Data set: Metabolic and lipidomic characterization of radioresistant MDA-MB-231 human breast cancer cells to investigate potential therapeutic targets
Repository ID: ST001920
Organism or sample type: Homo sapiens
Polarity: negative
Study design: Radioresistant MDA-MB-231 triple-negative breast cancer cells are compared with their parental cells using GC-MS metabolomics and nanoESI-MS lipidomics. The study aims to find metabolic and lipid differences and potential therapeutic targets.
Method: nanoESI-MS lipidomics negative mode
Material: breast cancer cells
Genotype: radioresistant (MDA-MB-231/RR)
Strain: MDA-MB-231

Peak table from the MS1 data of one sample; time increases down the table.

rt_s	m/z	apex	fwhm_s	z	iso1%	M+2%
83	589.7	3.6e3	5	-	-	-
83	863.6	3.5e3	1	-	-	-
83	784.9	3.4e3	2	-	-	-
83	1068.7	3.0e3	9	-	-	-
83	1064.8	3.5e3	5	-	-	-
83	533.2	2.9e3	8	-	-	-
83	508.3	2.6e3	3	-	-	-
83	591.4	2.6e3	3	-	-	-
83	593.6	4.4e3	5	-	-	-
83	790.6	3.7e3	1	-	-	-
83	805.3	3.2e3	7	-	-	-
83	589.4	2.7e3	1	-	-	-
83	618.1	2.5e3	3	-	-	-
83	612.9	5.5e3	12	-	-	-
84	568.3	5.5e3	2	-	-	-
84	626.3	3.3e3	1	-	-	-
84	776.5	2.6e3	3	-	-	-
84	693.5	2.5e3	10	-	-	-
84	606.1	4.3e3	5	-	-	-
84	556.4	3.4e3	4	-	-	-
84	633.9	3.0e3	6	-	-	-
84	599.0	2.8e3	11	-	-	-
84	640.3	2.5e3	5	-	-	-
84	759.3	4.4e3	7	-	-	-
84	1068.5	3.3e3	13	-	-	-
84	831.5	2.9e3	17	-	-	-
84	578.6	2.9e3	1	-	-	-
84	1089.4	2.7e3	13	-	-	-
84	722.6	2.6e3	7	1	63	-
84	636.4	2.5e3	11	-	-	-
84	599.4	2.4e3	5	-	-	-
84	748.6	4.6e3	4	-	-	-
84	606.4	4.5e3	8	-	-	-
84	762.3	3.6e3	6	-	-	-
84	1042.1	2.7e3	19	-	-	-
84	538.3	6.4e3	17	-	-	-
84	591.9	4.8e3	2	-	-	-
84	588.4	4.0e3	6	-	-	-
84	614.1	3.4e3	4	-	-	-
84	764.5	3.1e3	3	1	67	-
84	625.9	2.9e3	17	-	-	-
84	773.6	2.9e3	7	-	-	-
84	569.2	2.7e3	5	-	-	-
84	861.7	2.5e3	6	-	-	-
84	637.0	2.4e3	3	-	-	-
84	789.3	5.7e3	9	-	-	-
84	511.1	5.1e3	7	-	-	-
84	609.7	4.9e3	3	-	-	-
84	510.9	4.9e3	7	-	-	-
84	595.2	4.2e3	3	-	-	-
84	887.6	4.2e3	6	-	-	-
84	597.9	3.5e3	14	-	-	-
84	568.4	3.4e3	2	-	-	-
84	632.2	3.3e3	7	-	-	-
84	566.7	4.2e3	4	-	-	-
84	835.6	3.7e3	3	1	80	-
84	569.1	2.8e3	6	-	-	-
84	785.1	5.5e3	9	-	-	-
84	607.5	5.1e3	5	-	-	-
84	613.2	4.4e3	2	-	-	-
84	834.3	3.6e3	2	-	-	-
84	721.5	3.0e3	8	-	-	-
84	883.5	2.6e3	5	-	-	-
84	791.4	2.6e3	2	-	-	-
85	759.5	5.6e3	8	-	-	-
85	566.9	5.5e3	9	-	-	-
85	558.0	4.6e3	9	-	-	-
85	863.7	3.8e3	5	-	-	-
85	1065.7	2.9e3	3	-	-	-
85	553.2	2.5e3	10	-	-	-
85	804.5	2.4e3	6	-	-	-
85	582.5	6.8e3	2	-	-	-
85	606.4	5.2e3	6	-	-	-
85	550.1	5.1e3	14	-	-	-
85	591.4	4.2e3	1	-	-	-
85	641.7	3.1e3	24	-	-	-
85	722.6	3.1e3	9	-	-	-
85	744.6	2.9e3	7	-	-	-
85	551.7	2.6e3	2	-	-	-
85	808.2	6.2e3	12	-	-	-
85	557.1	5.0e3	6	-	-	-
85	510.2	3.4e3	10	-	-	-
85	1038.6	2.6e3	9	-	-	-
85	807.7	6.1e3	18	-	-	-
85	818.4	4.7e3	8	-	-	-
85	775.6	3.5e3	7	1	54	-
85	784.6	3.5e3	7	-	-	-
85	596.2	5.4e3	6	-	-	-
85	567.7	5.2e3	2	-	-	-
85	560.4	4.5e3	1	-	-	-
85	534.0	3.7e3	7	-	-	-
85	810.3	3.1e3	3	1	74	-
85	783.4	2.5e3	2	-	-	-
85	539.1	6.6e3	3	-	-	-
85	718.5	5.0e3	7	-	-	-
85	1062.5	2.7e3	6	-	-	-
85	1064.4	2.7e3	3	-	-	-
85	549.6	2.6e3	2	-	-	-
85	638.1	2.5e3	6	-	-	-
85	595.9	4.6e3	3	-	-	-
85	784.0	3.6e3	2	-	-	-
85	750.6	3.2e3	2	-	-	-
85	806.1	3.1e3	4	-	-	-
85	580.8	2.9e3	1	-	-	-
85	790.4	4.5e3	12	-	-	-
85	599.0	2.9e3	12	-	-	-
85	757.5	2.8e3	2	-	-	-
86	634.6	2.6e3	1	-	-	-
86	758.2	4.5e3	11	-	-	-
86	551.2	4.4e3	10	-	-	-
86	750.5	2.6e3	3	-	-	-
86	1068.5	2.5e3	3	-	-	-
86	764.5	2.4e3	2	-	-	-
86	538.6	4.9e3	6	-	-	-
86	577.1	3.4e3	6	-	-	-
86	579.4	2.8e3	4	-	-	-
86	719.6	3.8e3	7	-	-	-
86	595.4	3.6e3	2	-	-	-
86	1066.2	3.5e3	2	-	-	-
86	639.9	3.3e3	15	-	-	-
86	833.6	3.3e3	9	-	-	-
86	864.7	3.1e3	3	-	-	-
86	834.5	3.0e3	8	-	-	-
86	775.1	2.9e3	1	-	-	-
86	888.6	2.8e3	9	-	-	-
86	836.5	2.7e3	6	-	-	-
86	1014.5	2.4e3	10	-	-	-
86	807.5	6.6e3	10	-	-	-
86	789.5	6.1e3	4	1	56	-
86	588.9	3.9e3	3	-	-	-
86	579.0	3.7e3	16	-	-	-
86	575.8	2.9e3	1	-	-	-
86	716.6	2.5e3	6	-	-	-
86	747.7	6.8e3	2	1	73	-
86	552.1	3.9e3	15	-	-	-
86	581.5	3.8e3	10	-	-	-
86	832.5	2.9e3	10	-	-	-
86	617.1	3.3e3	10	-	-	-
86	616.9	3.2e3	2	-	-	-
86	745.7	2.4e3	8	-	-	-
86	784.0	4.1e3	19	-	-	-
86	721.6	3.4e3	7	-	-	-
86	749.5	3.1e3	3	-	-	-
86	507.0	3.0e3	10	-	-	-
87	616.3	4.6e3	4	-	-	-
87	718.5	4.1e3	3	-	-	-
87	835.5	3.4e3	5	-	-	-
87	805.4	3.0e3	3	-	-	-
87	693.6	2.7e3	8	-	-	-
87	834.7	2.6e3	2	-	-	-
87	557.3	4.7e3	2	-	-	-
87	809.0	4.1e3	10	-	-	-
87	1040.5	3.5e3	12	-	-	-
87	598.3	3.1e3	2	-	-	-
87	552.5	2.7e3	2	-	-	-
87	816.4	2.5e3	7	1	71	-
87	509.1	6.0e3	9	-	-	-
87	766.5	3.1e3	4	1	64	-
87	1068.0	2.4e3	3	-	-	-
87	760.9	4.2e3	2	-	-	-
87	722.6	3.1e3	5	-	-	-
87	749.5	3.1e3	4	-	-	-
87	551.9	2.6e3	1	-	-	-
87	776.5	2.8e3	7	1	72	-
87	597.7	2.7e3	3	-	-	-
87	561.8	6.6e3	1	-	-	-
87	718.6	6.1e3	7	-	-	-
87	511.0	5.8e3	8	-	-	-
87	818.4	5.1e3	5	-	-	-
87	641.0	2.5e3	9	-	-	-
87	787.7	6.2e3	2	-	-	-
87	590.3	5.0e3	6	-	-	-
87	761.0	4.7e3	5	1	71	-
87	790.4	4.0e3	2	-	-	-
87	864.6	3.2e3	16	-	-	-
87	861.5	2.9e3	4	1	83	-
87	1062.1	2.6e3	4	1	84	-
87	632.6	3.6e3	9	-	-	-
87	589.3	3.4e3	1	-	-	-
87	1066.7	3.3e3	16	-	-	-
87	636.8	2.7e3	2	-	-	-
87	666.2	2.6e3	9	-	-	-
88	776.5	2.6e3	4	-	-	-
88	569.1	2.5e3	12	-	-	-
88	764.4	2.5e3	2	1	58	-
88	642.1	2.5e3	5	-	-	-
88	558.2	6.1e3	8	-	-	-
88	611.9	5.4e3	6	-	-	-
88	580.0	3.6e3	3	-	-	-
88	1042.6	2.8e3	4	-	-	-
88	1065.6	2.7e3	5	-	-	-
88	609.8	6.6e3	13	-	-	-
88	567.3	5.6e3	6	-	-	-
88	560.1	5.4e3	6	-	-	-
88	615.3	4.6e3	11	-	-	-
88	1066.6	3.9e3	3	-	-	-
88	766.5	3.4e3	5	-	-	-
88	748.2	3.3e3	2	-	-	-
88	512.1	3.0e3	12	-	-	-
88	614.8	2.7e3	3	-	-	-
